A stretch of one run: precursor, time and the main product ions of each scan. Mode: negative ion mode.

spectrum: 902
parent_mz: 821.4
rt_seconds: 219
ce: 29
ms2:
  803.4: 6
  790.4: 2
  789.4: 12
  698.2: 100
  666.5: 4
  517.3: 2

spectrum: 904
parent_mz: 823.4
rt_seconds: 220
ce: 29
ms2:
  804.4: 3
  803.5: 5
  790.4: 3
  789.3: 5
  700.3: 5
  699.3: 44
  698.5: 100

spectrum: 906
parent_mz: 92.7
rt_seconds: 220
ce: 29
ms2:
  92.8: 100
  89.9: 1
  74.0: 1

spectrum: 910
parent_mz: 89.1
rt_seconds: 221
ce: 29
ms2:
  88.8: 100
  87.9: 17

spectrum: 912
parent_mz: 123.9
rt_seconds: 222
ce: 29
ms2:
  123.8: 84
  105.9: 2
  104.8: 11
  91.6: 2
  79.8: 55
  79.2: 24
  78.4: 3
  61.8: 100
  59.9: 8

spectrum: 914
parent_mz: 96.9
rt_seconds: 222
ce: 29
ms2:
  96.7: 100
  52.8: 2

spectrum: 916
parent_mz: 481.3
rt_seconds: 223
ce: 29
ms2:
  450.2: 12
  449.3: 100
  307.2: 2
  172.9: 8

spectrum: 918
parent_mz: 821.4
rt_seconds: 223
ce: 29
ms2:
  804.4: 9
  803.3: 34
  789.5: 3
  771.4: 5
  699.3: 20
  698.3: 100
  666.4: 4

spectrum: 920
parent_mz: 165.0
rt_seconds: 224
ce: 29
ms2:
  164.9: 37
  150.0: 13
  148.9: 70
  147.9: 14
  147.0: 82
  145.9: 5
  136.8: 100
  135.9: 22
  133.9: 6
  133.0: 33
  131.8: 6
  120.8: 30
  119.8: 10
  118.9: 5
  117.8: 9
  102.8: 12
  101.8: 20
  100.7: 21
  92.8: 11
  92.1: 5
  88.9: 6
  86.7: 10
  75.7: 8
  74.9: 19
  73.9: 25
  70.9: 6
  60.8: 8
  59.8: 6

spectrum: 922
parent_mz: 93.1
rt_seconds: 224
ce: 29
ms2:
  92.7: 100
  60.0: 1

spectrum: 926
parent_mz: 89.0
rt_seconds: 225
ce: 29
ms2:
  88.8: 100
  87.9: 18

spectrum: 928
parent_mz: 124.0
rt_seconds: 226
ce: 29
ms2:
  123.8: 78
  105.0: 9
  104.2: 5
  96.8: 4
  92.7: 2
  90.6: 6
  79.7: 58
  79.1: 9
  61.8: 100
  61.2: 4
  59.8: 4

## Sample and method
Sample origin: Nicotiana tabacum
Material: leaf
Method: LC-MS negative ion mode, Thermo LTQ
Strain: White Burley
Title: M-CMV infected Nicotiana tabacum
